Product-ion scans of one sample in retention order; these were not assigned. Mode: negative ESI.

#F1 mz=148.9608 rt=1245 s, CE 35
148.9610(100.0) 74.9926(57.5) 106.0399(7.9)

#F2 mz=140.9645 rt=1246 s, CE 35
74.9926(100.0) 63.9612(7.5)

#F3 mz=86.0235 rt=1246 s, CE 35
86.0235(100.0) 64.6932(4.2) 73.4403(3.8) 67.8509(3.8) 70.2040(3.7) 76.2968(3.7) 71.7751(3.5) 67.3327(3.5) 54.7762(3.4) 59.5858(3.4)

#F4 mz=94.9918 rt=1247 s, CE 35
94.9918(100.0) 76.9688(56.4)

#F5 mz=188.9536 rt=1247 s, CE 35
148.9610(100.0) 74.9926(14.0) 188.9538(12.9) 174.9404(8.3) 147.0667(6.9) 162.0666(6.5) 56.9946(6.4) 106.0400(6.2) 90.9702(6.2) 148.0509(5.0)

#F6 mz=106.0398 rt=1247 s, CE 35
106.0399(100.0) 65.0133(15.9) 64.0181(11.9) 79.0290(0.7)

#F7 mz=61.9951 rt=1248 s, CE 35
61.9872(100.0) 61.9952(44.4) 60.9920(0.7)

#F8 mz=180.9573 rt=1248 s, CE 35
74.9926(100.0) 140.9646(46.5) 158.9753(15.3) 180.9571(4.0)

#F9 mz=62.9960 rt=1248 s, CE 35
62.9962(100.0)

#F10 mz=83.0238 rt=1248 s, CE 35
83.0239(100.0) 65.0133(1.5) 68.0003(0.8) 65.9972(0.8) 56.0004(0.5)

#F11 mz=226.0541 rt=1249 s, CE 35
156.0116(100.0) 57.0334(91.6) 226.0540(63.0) 141.0006(26.9) 92.0494(10.4) 199.0620(6.5) 61.9872(6.5) 93.0334(5.2) 152.9168(4.5) 222.1487(4.3)

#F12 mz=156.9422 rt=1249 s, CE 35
90.9701(100.0) 93.0527(10.9) 130.0400(8.6) 156.9426(5.3)

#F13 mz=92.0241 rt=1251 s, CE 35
65.0133(100.0) 92.0242(63.2) 50.0024(6.1)

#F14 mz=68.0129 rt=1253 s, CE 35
68.0130(100.0) 50.0024(32.3) 65.9973(2.9)

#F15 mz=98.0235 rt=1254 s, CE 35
98.0235(100.0) 70.0286(4.4) 66.0086(3.6) 80.0130(2.4) 80.1021(1.8) 96.0080(1.6)

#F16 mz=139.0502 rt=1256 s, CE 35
139.0503(100.0) 97.0395(78.3) 97.0509(45.6) 109.0394(44.9) 129.0654(41.4) 56.9946(37.0) 68.9583(34.9)

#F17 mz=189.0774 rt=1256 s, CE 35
148.9609(100.0) 74.9926(17.8) 174.9403(12.0) 56.9946(8.7) 106.0399(6.3) 162.0666(6.2) 189.0776(6.1) 149.9619(5.8) 90.9702(5.3) 147.0667(5.2)

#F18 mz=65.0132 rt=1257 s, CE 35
65.0133(100.0) 64.0055(2.2) 64.9691(0.6)

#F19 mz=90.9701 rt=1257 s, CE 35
90.9701(100.0) 50.0024(12.1) 74.9895(11.2) 64.0180(1.3) 59.9660(1.3) 64.0054(0.8) 78.0964(0.7)

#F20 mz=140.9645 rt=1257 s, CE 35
74.9926(100.0) 63.9612(8.3)

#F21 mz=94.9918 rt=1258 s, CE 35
94.9918(100.0) 76.9688(58.9)

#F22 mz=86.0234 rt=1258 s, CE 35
86.0235(100.0) 75.1304(2.9) 73.4232(2.9) 62.5912(2.8) 72.0106(2.8) 73.2943(2.7) 73.5150(2.7) 53.9543(2.7) 51.8535(2.6) 77.4502(2.5)

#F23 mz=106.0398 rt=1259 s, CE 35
106.0399(100.0) 65.0133(14.8) 64.0181(11.9) 79.0290(0.8)

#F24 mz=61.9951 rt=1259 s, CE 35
61.9872(100.0) 61.9952(43.2) 60.9919(0.6)

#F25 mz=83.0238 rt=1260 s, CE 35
83.0239(100.0) 65.0133(1.7) 68.0004(0.8) 65.9973(0.6)

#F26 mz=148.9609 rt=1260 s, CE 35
148.9610(100.0) 74.9926(58.7) 106.0398(9.2) 65.0132(3.9) 65.9973(2.9) 107.0238(2.8) 122.0349(2.6)

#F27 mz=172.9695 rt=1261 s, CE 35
154.9589(100.0) 90.9701(62.5) 132.9833(18.5) 132.0557(12.3) 146.0351(10.6) 74.9926(9.5) 65.0133(7.3) 91.0289(6.6) 119.0240(6.0)

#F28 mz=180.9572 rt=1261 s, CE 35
74.9926(100.0) 140.9646(47.3) 158.9754(15.5)

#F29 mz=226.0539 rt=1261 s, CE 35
156.0117(100.0) 57.0334(91.0) 226.0540(62.8) 141.0007(30.3) 92.0495(10.4) 199.0622(6.5) 61.9872(6.5) 63.9612(4.9) 93.0335(4.4)

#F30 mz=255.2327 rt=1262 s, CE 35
255.2329(100.0) 148.9611(4.3) 214.9335(3.8) 236.9081(2.1) 232.9437(2.1) 241.9108(1.9) 174.9403(1.7) 188.9539(1.6) 235.9046(1.6) 74.9926(1.2)

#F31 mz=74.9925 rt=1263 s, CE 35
74.9926(100.0) 59.9661(2.4) 72.9919(1.1) 57.9922(0.7)

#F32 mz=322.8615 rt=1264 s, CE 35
256.8904(100.0) 296.8829(76.8) 322.8622(68.1) 230.9106(6.0)

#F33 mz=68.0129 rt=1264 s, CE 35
68.0130(100.0) 50.0024(36.0) 65.9973(2.7)

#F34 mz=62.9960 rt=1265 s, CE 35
62.9961(100.0)

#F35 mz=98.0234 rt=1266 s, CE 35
98.0235(100.0) 66.0085(3.6) 80.0130(3.0) 70.0286(2.5) 81.1105(1.9)

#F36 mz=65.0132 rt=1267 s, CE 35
65.0133(100.0) 64.0055(2.4)

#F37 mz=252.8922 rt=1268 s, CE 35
232.8957(100.0) 219.9058(44.5) 74.9926(18.2) 252.8925(9.5) 90.9700(8.9) 216.9230(7.9) 166.9235(6.7) 239.9021(6.3)

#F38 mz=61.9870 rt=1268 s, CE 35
61.9872(100.0) 61.9952(45.5) 60.9919(0.8)

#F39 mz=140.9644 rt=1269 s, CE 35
74.9926(100.0) 63.9612(10.2)

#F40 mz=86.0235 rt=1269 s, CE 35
86.0235(100.0) 61.9553(3.4) 70.0369(2.9)

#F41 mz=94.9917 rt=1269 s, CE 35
94.9918(100.0) 76.9688(56.0) 58.9707(2.3)

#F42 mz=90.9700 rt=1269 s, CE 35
90.9701(100.0) 74.9896(10.5) 50.0024(9.6) 64.0181(1.8) 59.9660(1.2) 65.0133(1.2) 86.0946(0.8) 64.0054(0.7)

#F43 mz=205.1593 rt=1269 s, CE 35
205.1593(100.0) 164.9386(3.5) 56.9946(3.0) 138.9133(1.9) 90.9701(1.6) 148.9610(1.1) 74.9925(1.0) 178.0613(0.8) 189.1283(0.8) 190.9169(0.8)

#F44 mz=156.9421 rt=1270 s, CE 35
90.9701(100.0) 93.0527(11.1) 130.0400(7.0) 156.9426(6.1)

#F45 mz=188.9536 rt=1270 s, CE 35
148.9609(100.0) 74.9926(15.6) 188.9537(12.5) 174.9406(8.1) 147.0665(7.3) 106.0398(7.0) 56.9946(6.0) 162.0664(6.0) 90.9701(5.1) 148.0506(4.6)

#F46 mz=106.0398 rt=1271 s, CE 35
106.0399(100.0) 65.0133(16.5) 64.0180(11.7) 79.0290(0.8)

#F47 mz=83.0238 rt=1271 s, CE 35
83.0238(100.0) 65.0133(2.1) 65.9973(0.7)

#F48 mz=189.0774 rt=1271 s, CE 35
148.9610(100.0) 74.9926(17.5) 174.9406(10.2) 56.9946(6.5) 162.0664(5.5) 147.0667(5.4) 106.0400(5.3) 189.0776(5.3) 90.9701(5.0) 149.9615(4.8)

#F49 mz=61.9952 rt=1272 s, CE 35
61.9872(100.0) 61.9952(43.6) 60.9919(0.8)

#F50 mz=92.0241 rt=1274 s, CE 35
65.0133(100.0) 92.0242(64.1) 50.0024(6.4)

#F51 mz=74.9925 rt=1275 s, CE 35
74.9926(100.0) 59.9661(2.5) 72.9919(1.2)

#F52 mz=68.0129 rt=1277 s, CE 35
68.0129(100.0) 50.0024(37.4) 65.9973(3.2)

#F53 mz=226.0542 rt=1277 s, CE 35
156.0117(100.0) 57.0334(85.0) 226.0539(64.2) 141.0007(31.5) 92.0494(7.9) 199.0622(6.6) 61.9872(6.4) 63.9612(4.0)

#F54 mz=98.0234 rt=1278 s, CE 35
98.0236(100.0) 70.0286(4.1) 80.0242(3.3) 66.0086(3.0) 71.0578(2.1) 70.0768(2.1) 86.9587(1.9) 60.0325(1.6)

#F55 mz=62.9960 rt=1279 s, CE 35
62.9961(100.0)

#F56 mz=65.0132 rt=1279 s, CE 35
65.0133(100.0) 64.0055(2.5)

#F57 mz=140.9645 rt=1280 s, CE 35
74.9926(100.0) 63.9613(7.8)

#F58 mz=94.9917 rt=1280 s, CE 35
94.9918(100.0) 76.9689(55.7)

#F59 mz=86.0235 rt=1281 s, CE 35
86.0235(100.0) 65.5724(3.5) 70.9381(3.3) 50.4392(3.0)

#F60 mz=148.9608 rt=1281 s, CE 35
148.9610(100.0) 74.9926(66.1) 106.0398(10.1) 65.9973(3.6) 122.0348(3.2) 121.0510(3.1)

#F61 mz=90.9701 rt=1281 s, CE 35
90.9701(100.0) 74.9895(10.1) 50.0024(9.3) 64.0180(2.0) 59.9660(1.4) 65.0133(1.0) 62.0814(0.9) 88.9992(0.8) 74.8987(0.8) 62.9675(0.7)

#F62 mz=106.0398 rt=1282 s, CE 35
106.0399(100.0) 65.0133(15.5) 64.0181(11.2) 79.0289(1.2)

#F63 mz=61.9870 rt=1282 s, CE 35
61.9872(100.0) 61.9952(45.8) 60.9919(0.9)

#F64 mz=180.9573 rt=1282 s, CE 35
74.9926(100.0) 140.9646(45.3) 158.9752(17.2) 180.9574(4.7)

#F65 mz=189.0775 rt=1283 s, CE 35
148.9611(100.0) 74.9926(16.7) 174.9405(9.3) 189.0777(8.8) 148.0508(7.3) 56.9946(7.2) 147.0668(7.1) 106.0399(7.0) 162.0667(6.8) 90.9702(6.1)

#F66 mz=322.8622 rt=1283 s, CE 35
256.8904(100.0) 322.8623(70.2) 296.8827(68.4) 230.9113(5.7) 270.9036(5.0)

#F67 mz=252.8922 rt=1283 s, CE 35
232.8956(100.0) 219.9059(35.4) 74.9925(22.0) 252.8903(16.1) 223.1072(6.8) 239.9020(6.8) 216.9229(5.9) 166.9233(5.8) 65.0132(5.4) 90.9702(5.3)

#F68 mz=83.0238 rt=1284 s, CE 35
83.0239(100.0) 65.0133(2.2) 68.0004(0.5) 65.9973(0.5)

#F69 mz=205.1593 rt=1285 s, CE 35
205.1592(100.0) 164.9386(4.0) 56.9945(3.3) 138.9133(1.7) 90.9701(1.5) 190.9181(1.5) 148.9608(1.4) 178.0616(1.2) 74.9925(1.1) 189.1276(1.0)

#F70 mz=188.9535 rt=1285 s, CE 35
148.9609(100.0) 74.9926(15.6) 188.9538(11.0) 174.9406(9.9) 106.0399(7.4) 147.0667(6.9) 162.0666(6.6) 148.0508(6.4) 90.9701(5.8) 56.9946(5.7)

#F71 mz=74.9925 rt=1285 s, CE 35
74.9926(100.0) 59.9661(2.3) 72.9919(1.1) 57.9923(0.7)

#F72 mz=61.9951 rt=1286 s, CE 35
61.9872(100.0) 61.9952(45.0) 60.9920(0.8)

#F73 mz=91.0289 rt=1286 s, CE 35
91.0289(100.0) 74.9895(38.3) 50.0024(23.3) 59.9661(3.0) 64.0180(2.1)

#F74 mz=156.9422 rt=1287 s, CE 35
90.9702(100.0) 93.0527(11.0) 130.0401(7.6) 156.9427(5.4)

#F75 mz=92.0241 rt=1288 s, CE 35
65.0133(100.0) 92.0242(61.7) 50.0025(6.8)

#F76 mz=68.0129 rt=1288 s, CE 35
68.0130(100.0) 50.0024(34.9) 65.9973(3.2)

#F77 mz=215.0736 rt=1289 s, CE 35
215.0738(100.0) 148.9610(33.2) 66.9649(23.4) 149.1157(13.0) 65.9571(9.5) 147.1000(9.5) 174.9405(8.5) 192.9513(6.6) 143.9999(5.2) 144.0081(4.6)

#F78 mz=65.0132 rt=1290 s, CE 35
65.0133(100.0) 64.0055(2.5)

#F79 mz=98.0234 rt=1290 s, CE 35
98.0235(100.0) 70.0287(4.9) 66.0086(3.8) 80.0243(3.6) 86.9204(1.6) 73.0080(1.5) 70.0234(1.4)

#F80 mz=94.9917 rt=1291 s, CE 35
94.9918(100.0) 76.9688(55.6)

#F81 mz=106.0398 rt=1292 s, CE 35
106.0398(100.0) 65.0133(15.1) 64.0181(9.3) 79.0289(0.7)

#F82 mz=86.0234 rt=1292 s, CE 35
86.0235(100.0) 68.0129(5.4) 59.0127(4.7) 68.0636(4.0) 78.8744(3.3)

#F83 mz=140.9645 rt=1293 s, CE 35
74.9926(100.0) 63.9612(8.5)

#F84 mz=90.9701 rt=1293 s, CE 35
90.9701(100.0) 74.9895(12.4) 50.0024(8.9) 64.0181(1.5) 65.0132(1.5) 59.9660(1.0) 70.0413(0.8)

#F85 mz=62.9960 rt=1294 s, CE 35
62.9961(100.0)

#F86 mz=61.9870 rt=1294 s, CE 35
61.9872(100.0) 61.9952(45.8) 60.9919(0.8)

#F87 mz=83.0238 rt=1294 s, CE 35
83.0239(100.0) 65.0133(1.7) 68.0003(0.7)

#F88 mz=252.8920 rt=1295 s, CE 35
232.8958(100.0) 219.9062(32.9) 74.9926(18.7) 252.8923(10.4) 216.9231(8.2) 90.9701(6.5) 226.0730(4.7) 241.9021(4.7)

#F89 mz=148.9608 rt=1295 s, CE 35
148.9610(100.0) 74.9926(58.0) 106.0398(11.7) 65.0133(3.8) 65.9972(3.2) 81.0445(2.5) 122.0348(2.4)

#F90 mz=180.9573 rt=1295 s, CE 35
74.9926(100.0) 140.9646(43.6) 158.9753(16.0) 180.9574(4.5)

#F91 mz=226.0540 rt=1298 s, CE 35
156.0117(100.0) 57.0334(81.8) 226.0541(58.0) 141.0005(31.7) 92.0494(10.7) 61.9873(6.0) 199.0620(5.8) 172.0510(4.5)

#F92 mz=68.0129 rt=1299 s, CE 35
68.0130(100.0) 50.0024(36.8) 65.9974(3.1)

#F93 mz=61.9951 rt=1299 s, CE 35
61.9872(100.0) 61.9953(45.0) 60.9920(1.0)

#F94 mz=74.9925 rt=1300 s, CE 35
74.9926(100.0) 59.9661(2.2) 72.9918(0.6)

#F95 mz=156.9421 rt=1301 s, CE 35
90.9701(100.0) 93.0527(11.4) 156.9426(6.0) 130.0401(5.7)

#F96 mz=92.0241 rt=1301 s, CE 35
65.0133(100.0) 92.0242(64.6) 50.0024(6.3)

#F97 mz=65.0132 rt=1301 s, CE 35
65.0133(100.0) 64.0055(2.1)

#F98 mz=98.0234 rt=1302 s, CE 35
98.0236(100.0) 70.0287(4.2) 80.0242(3.1) 66.0085(2.8) 80.0132(2.1) 80.9929(1.9) 50.9938(1.5) 73.1044(1.5)

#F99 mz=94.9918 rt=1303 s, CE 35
94.9918(100.0) 76.9688(56.3)

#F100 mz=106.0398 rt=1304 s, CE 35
106.0399(100.0) 65.0133(14.5) 64.0181(9.4) 102.9221(0.8) 74.0878(0.7) 79.0289(0.6) 89.0579(0.6)

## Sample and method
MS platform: Q Exactive
Method: HILIC negative mode DDA
Latitude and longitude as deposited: 48.15 N, 123.01 W
Material: marine particulate matter on filter
Time: 12 hours
Treatment: 13C7,15N-labelled homarine
Setting: Puget Sound seawater, 8 m depth, summer
Dose: 90 nM
Data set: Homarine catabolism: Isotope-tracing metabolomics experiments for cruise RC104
